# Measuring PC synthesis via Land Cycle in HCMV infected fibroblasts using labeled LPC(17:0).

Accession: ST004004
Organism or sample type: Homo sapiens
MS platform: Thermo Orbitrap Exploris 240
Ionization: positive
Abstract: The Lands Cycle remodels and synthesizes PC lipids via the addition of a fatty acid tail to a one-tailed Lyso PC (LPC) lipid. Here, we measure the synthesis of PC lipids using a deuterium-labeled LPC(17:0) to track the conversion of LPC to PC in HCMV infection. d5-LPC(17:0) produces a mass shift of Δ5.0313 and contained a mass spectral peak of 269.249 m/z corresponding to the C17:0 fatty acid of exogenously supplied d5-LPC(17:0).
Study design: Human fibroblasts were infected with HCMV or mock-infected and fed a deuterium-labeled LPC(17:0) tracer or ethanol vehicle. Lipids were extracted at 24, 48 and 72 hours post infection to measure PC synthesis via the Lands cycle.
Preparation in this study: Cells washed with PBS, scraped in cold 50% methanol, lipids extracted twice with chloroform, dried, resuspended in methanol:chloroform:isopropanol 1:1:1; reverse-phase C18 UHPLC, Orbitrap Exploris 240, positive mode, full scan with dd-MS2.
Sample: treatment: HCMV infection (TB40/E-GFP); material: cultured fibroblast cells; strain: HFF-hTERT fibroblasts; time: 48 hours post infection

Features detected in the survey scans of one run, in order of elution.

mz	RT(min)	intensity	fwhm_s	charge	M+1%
760.511	6.54	8.7e4	18	-	-
576.496	6.54	6.8e4	5	-	-
503.356	6.54	5.3e4	7	-	-
677.559	6.55	5.7e5	8	1	44
823.545	6.55	2.8e5	6	1	45
905.511	6.55	1.5e5	7	1	60
801.563	6.55	1.2e5	7	1	43
830.493	6.55	6.7e4	10	-	-
377.196	6.55	6.0e4	39	-	-
828.611	6.55	5.9e4	18	-	-
871.545	6.55	5.3e4	5	-	-
783.553	6.55	5.2e4	4	-	-
878.574	6.57	5.2e5	5	1	53
837.547	6.57	5.0e5	5	1	52
883.530	6.57	5.0e5	5	1	44
601.519	6.57	4.3e5	5	1	45
881.511	6.57	3.2e5	5	1	69
818.590	6.57	2.4e5	5	1	48
861.549	6.57	1.8e5	4	1	86
400.181	6.57	1.3e5	72	-	-
834.238	6.57	8.4e4	21	-	-
365.305	6.57	7.9e4	7	-	-
469.365	6.58	2.5e5	4	1	47
548.504	6.58	2.4e5	4	-	-
381.167	6.58	1.8e5	97	-	-
949.499	6.58	1.2e5	4	-	-
730.527	6.58	1.1e5	6	-	-
916.589	6.58	8.3e4	6	-	-
938.667	6.58	7.4e4	4	-	-
835.546	6.58	5.5e4	6	-	-
711.540	6.59	7.1e5	7	1	37
741.551	6.59	3.1e5	7	1	43
528.404	6.59	1.1e5	13	-	-
401.279	6.59	1.1e5	7	-	-
551.503	6.59	7.8e4	3	-	-
779.527	6.59	7.3e4	8	-	-
921.544	6.59	6.3e4	4	-	-
562.519	6.61	2.3e5	4	-	-
716.567	6.61	1.8e5	4	-	-
1209.782	6.61	1.7e5	3	1	86
1231.765	6.61	1.2e5	5	1	59
732.554	6.61	1.1e5	12	-	-
736.490	6.61	7.9e4	4	-	-
726.504	6.62	5.1e5	15	1	42
738.548	6.62	3.3e5	4	1	44
698.556	6.62	1.6e5	4	-	-
427.173	6.62	8.8e4	55	-	-
764.521	6.62	7.2e4	7	-	-
512.504	6.64	1.5e5	11	1	50
548.467	6.64	9.8e4	12	-	-
266.284	6.64	8.4e4	3	-	-
712.491	6.64	7.7e4	3	-	-
748.511	6.64	5.7e4	8	-	-
790.247	6.65	1.6e5	4	1	60
886.621	6.65	1.4e5	5	-	-
907.527	6.66	5.3e5	6	1	57
373.044	6.66	5.1e5	4	1	30
357.013	6.66	4.5e5	4	-	-
324.987	6.66	3.1e5	3	-	-
864.639	6.66	2.9e5	4	1	55
638.655	6.66	2.7e5	7	1	50
342.997	6.66	2.1e5	4	-	-
466.140	6.66	1.7e5	4	-	-
975.515	6.66	1.4e5	4	-	-
712.527	6.66	1.4e5	14	-	-
449.114	6.66	1.3e5	3	-	-
371.065	6.66	1.3e5	3	-	-
225.043	6.66	1.3e5	4	-	-
299.062	6.66	1.0e5	8	-	-
964.683	6.66	9.3e4	5	-	-
624.640	6.66	8.5e4	4	-	-
718.528	6.66	8.5e4	5	-	-
1259.789	6.66	7.4e4	5	-	-
559.517	6.66	7.3e4	3	-	-
771.513	6.68	5.4e5	4	1	38
766.558	6.68	4.6e5	4	1	47
1235.798	6.68	3.7e5	7	1	78
401.075	6.68	2.9e5	4	-	-
955.527	6.68	2.1e5	5	1	63
1257.781	6.68	1.9e5	7	-	-
793.495	6.68	1.8e5	3	1	44
749.531	6.68	1.5e5	5	-	-
433.082	6.68	1.2e5	4	-	-
325.986	6.68	1.1e5	3	-	-
282.279	6.68	8.9e4	7	-	-
489.146	6.68	8.9e4	3	-	-
826.595	6.68	8.3e4	5	-	-
782.493	6.68	5.2e4	8	-	-
933.546	6.69	6.2e5	6	1	69
651.534	6.69	5.0e5	5	1	43
1486.876	6.69	1.1e5	4	-	-
425.174	6.69	6.9e4	18	-	-
632.528	6.70	3.2e5	4	1	40
553.389	6.70	2.0e5	5	-	-
447.347	6.70	1.9e5	19	-	-
878.646	6.70	1.7e5	7	-	-
1464.894	6.70	1.4e5	3	1	108
953.552	6.70	1.3e5	3	-	-
1067.502	6.70	9.1e4	4	-	-
638.499	6.70	8.0e4	5	-	-
988.683	6.72	5.9e5	4	1	64
721.460	6.72	5.3e5	3	1	45
715.574	6.72	5.2e5	9	1	51
999.514	6.72	4.6e5	4	1	44
750.563	6.72	4.3e5	9	1	52
1796.102	6.72	3.1e5	3	-	-
993.498	6.72	2.1e5	4	-	-
947.501	6.72	1.9e5	3	-	-
762.505	6.72	1.8e5	9	-	-
1798.109	6.72	1.3e5	3	-	-
735.572	6.72	1.1e5	9	-	-
979.762	6.72	8.5e4	6	-	-
453.394	6.72	6.0e4	26	-	-
721.585	6.73	5.0e5	8	1	44
925.518	6.73	3.1e5	4	1	76
661.527	6.73	2.8e5	4	1	47
341.268	6.73	2.5e5	12	-	-
568.363	6.73	1.4e5	21	-	-
1016.505	6.73	1.3e5	3	-	-
683.509	6.73	1.1e5	3	-	-
822.528	6.73	1.0e5	6	-	-
489.415	6.73	7.9e4	67	-	-
1074.690	6.74	5.0e5	4	1	59
766.537	6.74	4.6e5	11	1	46
829.043	6.74	3.6e5	4	-	-
612.520	6.74	3.2e5	8	-	-
799.545	6.74	1.7e5	3	-	-
814.595	6.74	1.5e5	5	-	-
798.563	6.74	1.5e5	5	-	-
777.563	6.74	1.3e5	4	-	-
526.316	6.74	1.2e5	4	-	-
803.541	6.74	1.2e5	4	-	-
786.600	6.74	1.1e5	11	-	-
520.509	6.76	3.8e5	4	-	-
691.575	6.76	3.5e5	5	1	68
801.691	6.76	2.3e5	3	-	-
341.305	6.76	1.6e5	4	-	-
1283.796	6.77	4.5e5	7	1	73
784.584	6.77	3.3e5	8	1	49
557.452	6.77	3.1e5	9	-	-
918.605	6.77	3.0e5	7	-	-
714.504	6.77	2.0e5	23	-	-
808.584	6.77	1.7e5	13	-	-
662.512	6.77	1.6e5	15	-	-
750.504	6.77	1.2e5	21	-	-
591.535	6.77	1.2e5	4	-	-
743.586	6.79	4.7e5	6	-	-
551.371	6.79	4.6e5	11	1	53
897.545	6.79	3.9e5	4	1	81
759.549	6.79	3.9e5	6	-	-
861.530	6.79	3.6e5	11	1	73
875.563	6.79	2.6e5	3	-	-
1076.840	6.79	2.5e5	3	2	182
771.549	6.79	2.4e5	9	-	-
395.226	6.79	2.3e5	10	-	-
786.527	6.79	1.3e5	17	-	-
722.568	6.79	1.2e5	7	-	-
419.243	6.79	1.2e5	16	-	-
653.550	6.80	5.1e5	4	-	-
913.579	6.80	4.6e5	4	-	-
723.049	6.80	3.9e5	5	-	-
806.491	6.80	3.2e5	15	-	-
1406.141	6.80	2.8e5	3	-	-
771.617	6.80	2.7e5	7	-	-
776.519	6.80	2.1e5	7	-	-
611.184	6.80	2.0e5	25	-	-
464.264	6.80	1.4e5	12	-	-
586.452	6.80	1.3e5	11	-	-
810.534	6.81	5.0e5	7	-	-
794.045	6.81	2.9e5	7	-	-
855.513	6.81	2.6e5	11	-	-
228.965	6.81	2.5e5	7	-	-
885.571	6.81	2.0e5	6	-	-
504.404	6.81	1.8e5	9	-	-
957.543	6.81	1.4e5	5	-	-
783.514	6.83	6.6e5	7	-	-
791.037	6.83	1.8e5	7	-	-
845.506	6.83	1.4e5	10	-	-
757.043	6.84	3.9e5	4	-	-
760.487	6.84	3.7e5	3	-	-
664.527	6.84	3.1e5	13	-	-
823.523	6.84	2.5e5	8	-	-
764.533	6.84	2.4e5	10	-	-
665.530	6.84	2.2e5	7	-	-
834.584	6.84	1.8e5	16	-	-
738.506	6.85	7.1e5	5	1	56
785.512	6.87	4.6e5	15	1	44
1249.814	6.87	4.6e5	5	1	60
532.470	6.87	3.9e5	4	-	-
510.488	6.87	3.7e5	3	-	-
880.506	6.87	3.1e5	11	-	-
698.255	6.87	1.2e5	13	-	-
838.548	6.88	2.6e5	7	-	-
859.527	6.89	4.6e5	12	-	-
998.287	6.89	3.6e5	4	1	79
832.507	6.89	2.9e5	14	-	-
613.514	6.89	2.7e5	7	-	-
651.567	6.89	2.7e5	7	-	-
423.381	6.89	1.9e5	3	-	-
855.571	6.89	1.8e5	11	-	-
812.587	6.89	1.7e5	5	-	-
840.610	6.91	3.0e5	9	-	-
569.477	6.91	2.3e5	4	-	-
579.534	6.91	1.3e5	4	-	-
870.522	6.91	1.3e5	8	-	-
550.353	6.91	9.4e4	5	-	-
792.553	6.92	6.6e5	21	-	-
399.178	6.92	5.4e5	146	1	35
668.582	6.92	4.7e5	6	-	-
766.594	6.92	2.3e5	10	-	-
483.272	6.92	2.2e5	73	-	-
881.509	6.92	2.0e5	8	-	-
1159.928	6.92	2.0e5	3	-	-
767.598	6.92	1.9e5	7	-	-
371.101	6.92	1.6e5	7	-	-
814.549	6.92	1.2e5	7	-	-
719.569	6.92	9.4e4	7	-	-
734.569	6.94	5.4e5	5	1	46
810.600	6.94	2.9e5	20	-	-
636.496	6.94	1.7e5	11	-	-
833.510	6.94	1.7e5	7	-	-
807.494	6.94	1.3e5	6	-	-
368.389	6.95	5.6e5	4	-	-
385.347	6.95	4.3e5	4	-	-
796.506	6.95	4.1e5	7	1	45
712.488	6.95	3.3e5	6	-	-
811.528	6.95	3.2e5	8	-	-
890.655	6.95	2.8e5	3	-	-
826.594	6.95	1.7e5	16	-	-
813.496	6.95	1.6e5	7	-	-
751.571	6.96	3.9e5	9	1	62
453.394	6.96	2.8e5	11	-	-
449.396	6.96	2.8e5	4	-	-
1462.876	6.96	2.6e5	3	-	-
820.506	6.96	2.3e5	11	-	-
1440.893	6.96	2.0e5	6	1	111
235.169	6.96	1.9e5	25	-	-
965.616	6.96	1.6e5	3	-	-
776.521	6.96	1.6e5	8	-	-
768.493	6.96	1.4e5	7	-	-
612.181	6.96	8.9e4	7	-	-
530.420	6.98	2.5e5	11	1	46
688.527	6.98	2.3e5	12	-	-
668.618	6.98	2.0e5	9	-	-
795.558	6.98	1.9e5	6	-	-
960.661	6.98	1.1e5	4	-	-
990.699	6.99	5.4e5	4	1	81
693.613	6.99	4.1e5	9	1	53
854.568	6.99	3.5e5	13	-	-
1001.530	6.99	2.7e5	3	-	-
562.410	6.99	1.8e5	28	-	-
798.525	6.99	1.7e5	8	-	-
528.411	6.99	1.4e5	9	-	-
692.522	7.00	5.6e5	7	-	-
909.543	7.00	3.0e5	6	-	-
637.624	7.00	2.7e5	3	-	-
927.533	7.00	2.5e5	3	1	48
937.557	7.00	2.0e5	7	-	-
828.610	7.00	1.7e5	6	-	-
861.544	7.00	1.4e5	6	-	-
274.274	7.00	1.1e5	7	-	-
677.582	7.02	6.2e5	8	1	56
558.485	7.02	5.1e5	5	-	-
562.500	7.02	2.3e5	3	-	-
624.236	7.02	1.7e5	18	-	-
796.562	7.02	1.6e5	5	-	-
1194.817	7.03	4.5e5	6	1	79
737.587	7.03	4.3e5	10	1	40
466.259	7.03	3.5e5	30	-	-
500.482	7.03	3.4e5	5	-	-
662.500	7.03	3.4e5	10	-	-
724.528	7.03	2.7e5	7	-	-
746.511	7.03	2.2e5	8	-	-
858.585	7.03	1.8e5	5	-	-
279.159	7.03	1.7e5	11	-	-
880.584	7.03	1.6e5	6	-	-
760.585	7.04	7.0e5	5	1	59
377.215	7.04	3.1e5	8	-	-
398.363	7.04	2.4e5	32	-	-
826.558	7.04	2.3e5	9	-	-
676.526	7.04	2.1e5	14	-	-
419.262	7.04	1.9e5	13	-	-
422.217	7.04	1.8e5	4	-	-
818.568	7.06	6.6e5	10	1	53
915.594	7.06	5.8e5	6	1	44
937.576	7.06	5.2e5	4	1	66
209.117	7.06	5.0e5	63	-	-
1310.839	7.06	4.7e5	6	-	-
496.361	7.06	4.1e5	5	-	-
404.207	7.06	2.8e5	15	-	-
760.218	7.06	2.7e5	12	-	-
512.504	7.06	2.4e5	5	-	-
479.319	7.06	2.0e5	14	-	-
655.565	7.07	6.4e5	6	1	44
824.579	7.07	5.8e5	4	-	-
864.704	7.07	5.5e5	4	-	-
762.600	7.07	5.4e5	8	1	36
792.610	7.07	4.4e5	7	1	51
739.571	7.07	3.9e5	11	-	-
492.426	7.07	3.6e5	6	-	-
857.587	7.07	3.4e5	12	-	-
1279.825	7.07	3.4e5	3	-	-
623.503	7.07	3.1e5	5	-	-
678.543	7.07	3.0e5	8	1	55
520.363	7.07	2.2e5	30	-	-
420.219	7.07	2.2e5	9	-	-
485.273	7.07	1.7e5	19	-	-
464.264	7.07	1.5e5	12	-	-
544.457	7.07	1.4e5	8	-	-
810.681	7.08	5.2e5	3	-	-
654.400	7.08	4.4e5	4	2	65
394.347	7.08	3.8e5	10	-	-
719.629	7.08	2.3e5	7	-	-
1464.100	7.08	1.7e5	8	-	-
1307.793	7.10	5.1e5	4	-	-
576.496	7.10	3.9e5	3	-	-
808.485	7.10	3.6e5	6	-	-
1289.826	7.10	3.1e5	3	1	63
973.737	7.10	2.8e5	3	-	-
786.599	7.10	2.7e5	11	-	-
1331.817	7.10	2.5e5	6	1	80
632.419	7.10	2.4e5	6	-	-
816.610	7.10	2.3e5	10	-	-
832.239	7.10	2.1e5	7	-	-
788.558	7.10	1.6e5	6	-	-
800.579	7.11	6.9e5	3	-	-
784.485	7.11	4.2e5	3	-	-
892.598	7.11	3.2e5	6	-	-
777.562	7.11	3.0e5	5	-	-
813.497	7.11	3.0e5	7	-	-
502.410	7.11	2.3e5	23	-	-
359.205	7.11	2.0e5	18	-	-
489.415	7.11	1.9e5	13	-	-
816.505	7.11	1.8e5	8	-	-
251.164	7.11	1.5e5	8	-	-
517.446	7.11	1.4e5	15	-	-
803.562	7.11	1.3e5	8	-	-
925.576	7.12	6.0e5	3	1	50
738.503	7.12	4.0e5	9	1	59
800.546	7.12	2.9e5	8	-	-
798.525	7.12	1.9e5	6	-	-
767.479	7.12	1.7e5	3	-	-
524.503	7.14	6.6e5	5	-	-
882.620	7.14	5.9e5	7	1	50
903.594	7.14	3.7e5	5	1	80
896.537	7.14	2.1e5	9	-	-
572.437	7.14	2.0e5	25	-	-
720.631	7.14	1.4e5	6	-	-
866.625	7.15	3.7e5	13	1	55
395.226	7.15	3.0e5	11	-	-
710.511	7.15	3.0e5	6	-	-
526.316	7.15	2.5e5	9	-	-
1335.852	7.17	6.1e5	4	-	-
860.539	7.17	4.4e5	11	-	-
839.512	7.17	4.0e5	13	1	71
702.543	7.17	3.3e5	18	-	-
834.502	7.17	3.2e5	5	-	-
812.493	7.17	3.2e5	8	-	-
1357.833	7.18	6.2e5	5	1	96
914.579	7.18	5.2e5	7	-	-
880.602	7.18	4.6e5	4	1	73
509.504	7.18	2.8e5	4	-	-
502.352	7.18	2.1e5	21	-	-
962.676	7.19	6.0e5	5	1	48
698.254	7.19	2.1e5	7	-	-
857.508	7.19	1.8e5	9	-	-
967.631	7.21	6.1e5	6	1	61
872.537	7.21	4.4e5	11	-	-
1080.740	7.21	3.9e5	5	-	-
540.535	7.21	3.7e5	10	-	-
483.271	7.21	2.3e5	19	-	-
726.504	7.21	2.2e5	5	-	-
761.218	7.21	2.0e5	15	-	-
437.272	7.21	1.6e5	11	-	-
281.051	7.22	4.2e5	3	-	-
820.524	7.22	3.2e5	7	-	-
768.044	7.22	3.1e5	9	-	-
838.508	7.22	3.1e5	8	-	-
891.678	7.22	2.8e5	15	-	-
381.167	7.22	2.7e5	10	-	-
794.528	7.22	2.6e5	7	-	-
1556.089	7.22	2.2e5	4	-	-
624.574	7.22	1.7e5	7	-	-
415.036	7.23	5.9e5	4	-	-
810.501	7.23	4.5e5	10	-	-
698.511	7.23	2.9e5	6	1	55
526.316	7.23	2.3e5	8	-	-
743.606	7.23	1.9e5	6	-	-
900.667	7.23	1.9e5	4	-	-
536.400	7.23	1.5e5	6	-	-
498.392	7.25	5.1e5	6	-	-
750.584	7.25	4.3e5	5	-	-
856.504	7.25	3.0e5	13	-	-
723.562	7.25	2.7e5	13	-	-
1602.092	7.25	1.6e5	7	-	-
414.270	7.25	1.5e5	16	-	-
1251.829	7.26	5.1e5	4	1	112
674.511	7.26	4.8e5	9	1	65
797.527	7.26	3.0e5	9	-	-
423.214	7.26	2.9e5	26	-	-
